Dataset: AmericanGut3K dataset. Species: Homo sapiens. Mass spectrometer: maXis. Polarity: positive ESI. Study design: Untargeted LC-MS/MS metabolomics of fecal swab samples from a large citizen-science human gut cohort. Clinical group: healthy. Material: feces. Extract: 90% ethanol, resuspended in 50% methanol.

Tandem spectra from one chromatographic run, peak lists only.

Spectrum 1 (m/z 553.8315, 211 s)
87.042=0.21
89.059=1.00
102.066=0.11
103.038=0.43
111.071=0.14
117.092=0.20
124.079=0.34
131.065=0.11
133.086=0.74
144.075=0.12
168.111=0.10
177.111=0.40
199.127=0.13
221.139=0.23
243.149=0.11
309.200=0.11
538.329=0.15
538.830=0.18
545.825=0.15
546.842=0.53
547.338=0.24
553.826=0.13

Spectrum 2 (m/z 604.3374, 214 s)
89.059=0.76
102.066=0.10
117.091=0.08
133.085=1.00
144.076=0.15
166.090=0.08
177.112=0.55
188.102=0.12
199.124=0.09
210.117=0.09
221.138=0.20
232.129=0.09
243.155=0.11
254.142=0.13
265.165=0.13
593.347=0.36
593.846=0.24
594.350=0.12
601.330=0.15
601.857=0.51
602.360=0.50
604.337=0.61

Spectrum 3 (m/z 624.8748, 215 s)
89.059=0.17
133.085=0.18
177.112=0.08
221.137=0.03
245.935=0.03
247.928=0.02
331.951=0.03
393.969=0.03
477.989=0.03
540.004=0.06
558.014=0.02
612.880=0.04
613.382=0.07
615.361=0.05
615.863=0.03
621.397=0.04
621.897=0.07
622.029=1.00
622.400=0.03
623.031=0.15
623.343=0.03
624.874=0.03

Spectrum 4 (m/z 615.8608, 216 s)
80.053=0.12
87.042=0.07
89.059=0.89
102.067=0.08
131.068=0.08
133.085=1.00
134.089=0.09
144.078=0.07
155.098=0.07
166.090=0.09
177.111=0.45
199.124=0.07
221.137=0.37
232.130=0.08
243.152=0.17
252.165=0.11
265.163=0.09
353.212=0.07
397.241=0.08
604.369=0.07
612.880=0.17
613.376=0.09

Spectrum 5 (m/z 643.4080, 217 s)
89.059=0.58
124.082=0.09
131.069=0.05
133.085=0.66
134.088=0.08
155.097=0.05
166.090=0.07
177.111=0.40
199.125=0.05
221.137=0.14
232.128=0.07
295.691=0.05
298.173=0.05
309.188=0.04
626.384=0.06
634.894=0.66
635.396=0.47
635.898=0.16
636.401=0.06
637.373=0.17
637.875=0.06
643.408=1.00

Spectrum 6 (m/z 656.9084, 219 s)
87.043=0.19
89.058=0.99
117.090=0.08
124.081=0.11
131.068=0.07
133.085=1.00
134.087=0.07
155.095=0.09
177.110=0.63
188.102=0.10
199.124=0.10
219.122=0.09
221.139=0.18
232.133=0.09
243.151=0.17
265.166=0.08
309.185=0.11
361.729=0.09
459.286=0.07
653.880=0.10
655.349=0.25
656.900=0.33

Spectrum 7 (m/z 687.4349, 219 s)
87.042=0.06
89.059=0.45
102.066=0.03
117.088=0.04
124.081=0.03
133.085=0.41
166.089=0.04
177.112=0.22
221.135=0.06
232.127=0.05
243.151=0.04
265.165=0.05
353.222=0.04
657.413=0.05
670.402=0.04
670.910=0.04
678.923=0.40
679.427=0.29
679.925=0.08
681.396=0.11
681.906=0.06
687.434=1.00

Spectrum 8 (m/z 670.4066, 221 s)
80.053=0.10
87.043=0.12
89.059=1.00
90.064=0.09
102.067=0.14
131.070=0.11
133.085=0.78
144.075=0.20
155.098=0.15
159.099=0.13
177.111=0.71
178.109=0.15
199.125=0.23
221.139=0.57
243.154=0.31
254.142=0.10
265.164=0.15
287.173=0.13
659.396=0.15
663.898=0.09
667.894=0.27
668.401=0.22

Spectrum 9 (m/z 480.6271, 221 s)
87.041=0.13
89.059=1.00
102.068=0.16
124.081=0.26
133.084=0.94
144.076=0.22
146.094=0.14
155.098=0.27
164.106=0.09
166.088=0.50
175.098=0.19
177.111=0.55
188.102=0.30
199.125=0.37
210.116=0.22
221.141=0.25
232.124=0.12
233.789=0.12
243.151=0.24
254.145=0.25
265.161=0.10
473.298=0.10

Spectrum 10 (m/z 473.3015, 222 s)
80.054=0.15
87.043=0.14
89.058=1.00
102.066=0.08
124.079=0.32
133.085=0.77
134.089=0.07
144.077=0.20
151.066=0.07
155.102=0.14
166.089=0.17
175.093=0.13
177.111=0.39
188.099=0.09
199.124=0.22
210.116=0.13
215.127=0.39
216.129=0.10
221.137=0.32
243.150=0.09
347.208=0.08
453.271=0.08

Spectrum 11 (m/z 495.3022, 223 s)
80.055=0.18
89.058=1.00
102.067=0.11
124.080=0.14
133.085=0.94
144.077=0.19
146.093=0.11
155.097=0.19
166.089=0.30
177.111=0.55
188.103=0.23
199.125=0.18
210.115=0.21
221.136=0.33
232.131=0.19
243.151=0.12
265.167=0.11
298.167=0.13
396.323=0.38
397.327=0.12
414.335=0.58
415.339=0.11

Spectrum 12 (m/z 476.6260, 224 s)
80.053=0.08
87.043=0.11
89.058=0.79
102.066=0.28
111.073=0.06
124.082=0.13
133.085=1.00
134.087=0.10
146.094=0.25
147.064=0.05
155.099=0.42
164.104=0.05
177.110=0.73
178.112=0.08
182.063=0.04
199.124=0.20
221.139=0.19
243.152=0.05
265.163=0.12
269.117=0.04
309.197=0.04
415.251=0.04

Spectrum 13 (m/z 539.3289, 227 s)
80.055=0.11
87.042=0.12
89.059=0.94
102.067=0.18
124.080=0.14
133.084=1.00
134.089=0.11
144.077=0.21
166.090=0.22
177.111=0.52
188.101=0.11
199.127=0.12
210.114=0.17
215.127=0.13
221.137=0.39
243.149=0.12
254.146=0.11
265.159=0.20
526.322=0.11
533.655=0.10
533.997=0.11
534.329=0.11

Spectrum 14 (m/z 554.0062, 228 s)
89.059=0.72
102.066=0.09
124.080=0.20
133.084=1.00
134.088=0.09
144.078=0.25
146.095=0.07
166.091=0.09
177.111=0.54
188.105=0.15
215.127=0.30
221.138=0.39
232.124=0.08
243.152=0.27
254.142=0.13
265.161=0.09
287.172=0.11
295.694=0.10
298.172=0.08
548.663=0.13
548.996=0.11
549.984=0.10

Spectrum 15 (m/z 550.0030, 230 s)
80.054=0.08
87.043=0.12
89.059=0.92
90.063=0.08
102.067=0.29
117.090=0.05
124.081=0.26
131.067=0.09
133.085=1.00
134.089=0.09
146.093=0.12
155.098=0.24
166.089=0.08
168.106=0.10
175.095=0.06
177.112=0.81
188.101=0.07
199.125=0.30
221.137=0.43
243.150=0.12
265.163=0.07
353.211=0.06

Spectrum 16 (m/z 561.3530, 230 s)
87.042=0.12
89.058=0.67
90.061=0.11
102.067=0.16
117.089=0.08
124.079=0.17
131.070=0.09
133.085=1.00
144.075=0.19
146.094=0.13
155.097=0.13
177.112=0.43
188.104=0.08
199.125=0.23
215.127=0.31
221.139=0.19
243.148=0.09
265.164=0.10
327.202=0.13
441.279=0.08
523.312=0.15
558.350=0.11

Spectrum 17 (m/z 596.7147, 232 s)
80.053=0.07
87.042=0.08
89.059=0.60
102.068=0.13
117.089=0.09
124.081=0.19
133.086=1.00
144.076=0.11
146.094=0.09
155.098=0.14
166.086=0.08
175.095=0.07
177.110=0.51
188.101=0.07
199.123=0.22
221.135=0.19
243.150=0.17
265.168=0.15
590.700=0.10
591.045=0.09
592.360=0.07
593.022=0.08

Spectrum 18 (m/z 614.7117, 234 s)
89.059=0.87
102.065=0.10
124.080=0.20
131.069=0.08
133.085=1.00
144.079=0.16
155.097=0.11
166.092=0.14
177.110=0.51
178.118=0.16
188.103=0.11
190.122=0.11
199.125=0.10
221.138=0.32
222.140=0.09
243.149=0.10
254.145=0.13
276.154=0.09
353.221=0.10
607.713=0.08
612.709=0.08
613.047=0.19

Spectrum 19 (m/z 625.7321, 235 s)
80.054=0.04
89.059=0.29
133.086=0.31
146.094=0.06
155.097=0.07
177.112=0.21
199.125=0.09
221.138=0.11
245.937=0.05
267.939=0.05
287.947=0.05
290.927=0.04
301.156=0.05
351.958=0.06
413.980=0.06
475.995=0.05
540.006=0.08
558.016=0.07
620.050=0.05
622.029=1.00
623.032=0.45
624.033=0.10

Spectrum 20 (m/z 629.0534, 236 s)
80.056=0.17
87.041=0.13
89.059=0.93
102.066=0.15
124.078=0.18
125.083=0.14
133.085=1.00
144.077=0.13
155.098=0.12
168.105=0.13
177.110=0.77
210.115=0.17
215.126=0.16
221.137=0.20
243.144=0.11
254.139=0.20
259.151=0.12
275.175=0.14
291.167=0.21
293.184=0.17
397.245=0.11
627.384=0.20

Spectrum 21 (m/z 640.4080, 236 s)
80.053=0.13
87.042=0.19
89.059=1.00
113.057=0.08
115.074=0.08
117.087=0.09
124.080=0.31
133.086=0.89
146.094=0.22
155.100=0.14
166.087=0.16
177.112=0.76
199.126=0.22
219.125=0.10
221.138=0.25
243.148=0.15
298.167=0.13
397.236=0.08
635.068=0.16
636.376=0.13
637.289=0.07
640.415=0.08

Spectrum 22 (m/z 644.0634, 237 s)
87.044=0.19
89.058=0.51
117.090=0.11
124.080=0.21
131.070=0.12
133.085=1.00
155.098=0.24
175.091=0.10
177.112=0.67
188.103=0.13
199.126=0.22
221.139=0.60
232.129=0.13
243.150=0.11
265.163=0.16
271.171=0.12
309.188=0.15
397.242=0.12
635.068=0.13
636.389=0.11
636.716=0.16
642.365=0.09

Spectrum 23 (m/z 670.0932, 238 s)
80.054=0.08
87.041=0.13
89.058=0.58
102.067=0.20
124.077=0.10
133.086=1.00
137.063=0.09
155.098=0.16
177.110=0.50
190.116=0.09
199.127=0.09
210.114=0.07
215.127=0.08
221.135=0.10
243.151=0.13
254.146=0.08
353.219=0.10
650.053=0.08
664.430=0.22
664.756=0.09
666.401=0.08
670.098=0.16

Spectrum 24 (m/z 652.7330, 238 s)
80.054=0.09
87.042=0.23
89.059=0.81
102.068=0.14
117.088=0.17
124.080=0.12
133.086=1.00
134.088=0.21
144.075=0.17
155.097=0.21
166.091=0.13
177.109=0.57
188.105=0.09
199.125=0.28
221.136=0.31
243.150=0.23
254.142=0.11
265.165=0.10
276.161=0.09
295.690=0.11
331.167=0.11
649.409=0.13

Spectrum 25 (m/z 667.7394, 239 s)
80.055=0.43
87.041=0.15
89.059=0.80
102.067=0.30
117.089=0.21
124.080=0.17
133.086=1.00
146.092=0.30
147.078=0.13
155.095=0.28
168.105=0.15
177.110=0.42
178.115=0.18
199.118=0.17
221.137=0.39
265.166=0.15
295.691=0.18
353.236=0.21
379.812=0.13
591.313=0.16
664.751=0.15
665.742=0.16

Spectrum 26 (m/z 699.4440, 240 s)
89.058=0.90
107.076=0.12
117.089=0.24
122.076=0.12
124.078=0.26
133.085=1.00
155.098=0.25
168.108=0.12
177.111=0.77
186.138=0.13
199.124=0.23
221.141=0.40
265.161=0.45
272.149=0.12
283.182=0.12
343.230=0.14
353.223=0.13
394.234=0.14
421.204=0.14
521.187=0.13
695.078=0.16
697.763=0.16

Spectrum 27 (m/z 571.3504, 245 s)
87.047=0.26
89.059=1.00
102.069=0.26
103.037=0.20
115.073=0.15
124.081=0.23
131.070=0.22
133.085=0.93
134.090=0.14
146.093=0.40
168.107=0.21
175.097=0.20
177.110=0.76
199.128=0.27
221.141=0.25
229.138=0.25
243.153=0.31
251.207=0.17
305.235=0.17
365.154=0.14
525.319=0.16
533.347=0.17

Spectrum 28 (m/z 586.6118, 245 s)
80.054=0.10
87.043=0.28
89.058=0.91
102.067=0.29
124.081=0.14
133.084=1.00
134.090=0.13
144.079=0.11
146.088=0.10
155.099=0.28
166.090=0.18
177.112=0.67
188.102=0.19
190.115=0.11
199.127=0.31
221.137=0.22
232.132=0.12
243.149=0.32
265.163=0.29
283.172=0.10
300.865=0.10
309.176=0.12

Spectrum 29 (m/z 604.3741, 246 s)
80.055=0.22
89.058=0.67
102.066=0.09
124.080=0.36
133.086=1.00
142.091=0.14
146.091=0.10
155.094=0.13
168.107=0.17
175.094=0.12
177.113=0.43
179.100=0.09
199.130=0.28
210.117=0.10
221.137=0.24
243.153=0.13
254.143=0.11
265.163=0.11
276.155=0.09
301.104=0.10
301.153=0.09
327.215=0.12

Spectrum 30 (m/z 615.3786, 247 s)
87.043=0.12
89.058=0.75
102.067=0.35
117.089=0.07
124.080=0.24
133.084=0.60
146.093=0.13
166.090=0.12
177.108=0.30
180.101=1.00
181.097=0.08
186.095=0.08
199.095=0.08
199.132=0.14
208.136=0.09
229.142=0.14
243.153=0.17
252.169=0.10
305.189=0.07
331.192=0.08
445.198=0.07
577.126=0.08

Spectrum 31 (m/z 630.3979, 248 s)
80.056=0.19
87.044=0.28
89.061=0.68
102.067=0.39
108.082=0.14
124.079=0.37
133.083=0.65
144.074=0.15
146.093=0.48
155.098=0.25
168.029=0.14
177.109=1.00
199.130=0.71
200.133=0.23
229.138=0.16
252.162=0.17
277.105=0.15
286.698=0.17
295.690=0.16
400.138=0.14
627.275=0.17
630.406=0.24

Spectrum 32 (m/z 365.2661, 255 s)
95.083=0.10
107.085=0.16
109.097=0.09
117.070=0.06
133.086=0.08
145.098=0.08
167.142=0.08
193.048=0.09
209.146=0.08
220.119=0.08
227.129=0.08
227.167=0.09
227.190=0.13
232.922=0.09
299.121=0.10
308.193=0.12
312.134=0.10
317.255=0.10
335.165=0.11
338.215=0.08
347.073=0.08
365.263=1.00

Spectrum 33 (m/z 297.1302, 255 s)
86.097=0.04
95.087=0.14
117.068=0.05
121.063=0.05
133.098=0.05
161.067=0.08
161.130=0.05
171.083=0.07
178.075=0.05
201.869=0.05
216.136=0.06
217.096=0.08
219.175=0.08
225.050=0.08
237.103=0.08
277.161=0.05
279.089=0.06
280.880=0.05
284.187=0.07
295.154=0.16
295.206=0.06
297.131=1.00

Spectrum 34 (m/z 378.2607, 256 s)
146.117=0.09
161.057=0.08
183.118=0.11
185.131=0.09
205.121=0.09
212.048=0.10
239.158=0.06
254.190=0.07
282.072=0.07
286.220=0.07
302.874=0.06
327.232=0.10
331.168=0.07
341.200=0.09
341.258=0.07
356.041=0.09
359.271=0.11
363.227=0.07
368.319=0.09
376.225=0.07
376.241=0.10
378.264=1.00

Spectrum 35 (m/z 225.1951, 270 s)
91.054=0.06
97.027=0.09
117.068=0.05
118.022=0.11
143.114=0.12
149.009=0.05
156.973=0.08
165.047=0.12
200.969=0.07
201.867=0.07
207.059=0.17
225.194=1.00

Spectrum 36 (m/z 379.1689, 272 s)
77.037=0.08
93.070=0.12
160.118=0.07
161.129=0.09
168.090=0.08
168.137=0.07
199.112=0.13
211.124=0.09
236.198=0.09
241.143=0.11
241.176=0.10
259.049=0.07
283.047=0.09
300.199=0.11
301.152=0.07
301.201=0.07
319.154=0.14
321.169=0.07
326.215=0.07
359.231=0.10
361.231=0.07
379.172=1.00

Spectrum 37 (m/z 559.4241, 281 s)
95.082=0.11
117.090=1.00
157.104=0.12
175.132=0.81
176.136=0.10
193.125=0.10
195.120=0.13
233.173=0.44
243.161=0.10
265.158=0.11
291.211=0.19
331.124=0.11
385.208=0.10
389.275=0.11
407.302=0.19
474.773=0.14
506.289=0.10
521.114=0.11
541.395=0.88
542.392=0.41
557.309=0.17
559.431=0.46

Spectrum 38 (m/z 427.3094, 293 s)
133.085=0.03
171.137=1.00
172.142=0.13
409.279=0.13
410.285=0.05

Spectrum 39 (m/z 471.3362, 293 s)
89.060=0.03
133.084=0.04
171.137=1.00
172.141=0.11
453.306=0.15
454.308=0.03
469.208=0.04
471.336=0.03

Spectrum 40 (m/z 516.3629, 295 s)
89.059=0.05
133.084=0.04
171.137=1.00
172.140=0.11
497.331=0.21
498.336=0.04
514.359=0.23

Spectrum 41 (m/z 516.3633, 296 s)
89.059=0.03
133.085=0.04
171.137=1.00
172.141=0.09
177.113=0.02
497.332=0.16
498.336=0.04
514.358=0.22

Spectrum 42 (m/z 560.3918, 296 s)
89.060=0.04
133.086=0.05
171.137=1.00
172.141=0.12
177.110=0.03
541.358=0.20
542.362=0.05
558.384=0.44

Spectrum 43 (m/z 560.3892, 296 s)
89.059=0.04
133.086=0.06
171.137=1.00
172.140=0.11
177.111=0.02
303.214=0.02
541.358=0.22
542.360=0.06
558.385=0.52
560.391=0.03

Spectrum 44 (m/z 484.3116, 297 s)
89.062=0.02
101.056=0.03
103.041=0.03
133.089=0.02
149.095=0.03
171.136=1.00
172.141=0.14
201.116=0.03
235.123=0.03
289.214=0.03
301.057=0.02
342.190=0.03
344.138=0.03
357.223=0.03
363.216=0.04
365.219=0.03
424.274=0.03
459.138=0.02
467.293=0.06
468.299=0.03
481.207=0.04
484.310=0.18

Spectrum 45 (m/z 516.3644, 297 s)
89.059=0.05
133.085=0.06
171.137=1.00
172.141=0.11
497.334=0.16
498.336=0.03
514.359=0.24

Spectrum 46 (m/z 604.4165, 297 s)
89.058=0.06
133.085=0.06
171.137=1.00
172.140=0.14
177.110=0.03
585.385=0.16
586.386=0.04
602.411=0.60
604.417=0.04

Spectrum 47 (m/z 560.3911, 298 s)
89.059=0.04
133.085=0.05
171.137=1.00
172.140=0.09
541.359=0.18
542.360=0.05
558.386=0.40
560.388=0.02

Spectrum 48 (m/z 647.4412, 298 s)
89.059=0.07
127.112=0.02
133.084=0.07
171.137=1.00
172.140=0.12
177.111=0.03
215.165=0.02
629.408=0.19
630.416=0.07
647.440=0.30

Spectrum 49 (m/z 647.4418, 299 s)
89.058=0.08
133.085=0.08
171.137=1.00
172.140=0.11
177.111=0.02
629.410=0.10
630.419=0.03
647.442=0.18

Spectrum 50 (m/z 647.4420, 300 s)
89.060=0.09
133.085=0.11
171.137=1.00
172.143=0.08
177.110=0.02
629.406=0.12
630.413=0.03
647.440=0.14

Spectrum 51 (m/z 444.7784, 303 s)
89.063=0.19
128.060=0.11
133.084=0.12
147.121=0.10
153.089=0.12
157.096=0.14
171.135=1.00
172.138=0.12
175.095=0.11
231.180=0.10
233.115=0.10
233.146=0.09
266.192=0.10
267.172=0.09
273.166=0.09
295.683=0.09
322.227=0.10
353.167=0.12
391.152=0.11
398.189=0.12
412.124=0.10
427.289=0.21

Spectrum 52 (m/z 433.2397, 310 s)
87.041=0.06
107.084=0.08
119.084=1.00
120.090=0.04
129.053=0.09
135.080=0.60
136.086=0.06
147.064=0.08
222.970=0.07
277.006=0.10
281.131=0.05
361.167=0.05
373.238=0.04
377.432=0.05
387.153=0.09
405.161=0.26
406.167=0.06
415.210=0.39
415.319=0.05
416.217=0.23
423.177=0.08
428.173=0.11

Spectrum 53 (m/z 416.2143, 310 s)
107.083=0.03
108.090=0.02
117.065=0.02
119.084=1.00
120.086=0.13
135.079=0.09
175.147=0.04
207.037=0.02
221.015=0.02
221.155=0.03
282.149=0.03
328.169=0.02
336.843=0.03
373.267=0.02
391.147=0.05
409.154=0.04
416.210=0.03

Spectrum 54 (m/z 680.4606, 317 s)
87.044=0.05
133.087=0.04
199.163=0.05
321.244=0.05
323.262=0.05
331.211=0.08
335.169=0.10
351.137=0.06
371.166=0.09
407.177=0.05
423.181=0.07
439.220=0.05
490.136=0.04
533.693=0.05
541.321=0.04
546.734=0.04
595.346=0.05
618.676=0.06
634.862=0.05
677.401=0.06
678.387=0.05
680.466=1.00

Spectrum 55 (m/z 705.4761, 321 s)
133.099=0.10
145.102=0.10
167.107=0.06
173.079=0.08
176.143=0.06
187.148=0.08
213.165=0.06
215.179=0.15
221.152=0.14
229.860=0.06
261.175=0.07
339.266=0.06
355.262=0.07
357.279=1.00
358.278=0.27
373.280=0.08
375.295=0.08
405.158=0.11
406.169=0.07
525.290=0.05
620.370=0.07
632.326=0.06

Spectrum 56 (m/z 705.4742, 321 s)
121.098=0.09
169.098=0.07
199.147=0.08
211.142=0.07
215.179=0.11
223.138=0.08
237.183=0.08
247.172=0.09
261.185=0.08
269.192=0.08
335.164=0.10
337.246=0.09
339.278=0.08
341.211=0.07
355.262=0.37
357.278=1.00
358.285=0.38
369.213=0.07
373.272=0.22
374.277=0.08
391.188=0.07
405.156=0.12

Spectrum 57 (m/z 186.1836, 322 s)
85.061=0.10
119.954=0.11
131.081=0.07
186.185=1.00

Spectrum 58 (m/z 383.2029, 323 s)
109.098=0.10
121.109=0.10
123.112=0.08
125.093=0.18
137.059=0.12
147.122=0.14
160.064=0.08
185.128=0.06
188.153=0.09
233.062=0.08
239.144=0.07
259.122=0.08
259.202=0.09
277.000=0.07
297.026=0.08
311.215=0.12
323.176=0.13
328.246=0.09
363.159=0.10
368.987=0.07
374.759=0.07
383.204=1.00

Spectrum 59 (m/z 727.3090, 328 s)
81.071=0.15
87.042=0.09
133.082=0.09
177.112=0.10
187.106=0.11
199.127=0.10
225.165=0.22
285.185=0.22
286.186=0.14
413.264=0.16
425.237=0.15
547.250=0.23
607.278=0.19
612.659=0.13
665.300=0.17
666.316=0.13
667.279=0.20
668.296=0.24
686.290=0.11
706.421=0.10
725.335=0.58
727.319=1.00

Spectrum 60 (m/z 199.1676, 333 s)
127.109=0.06
135.080=0.03
181.155=0.05
185.024=0.03
199.169=1.00
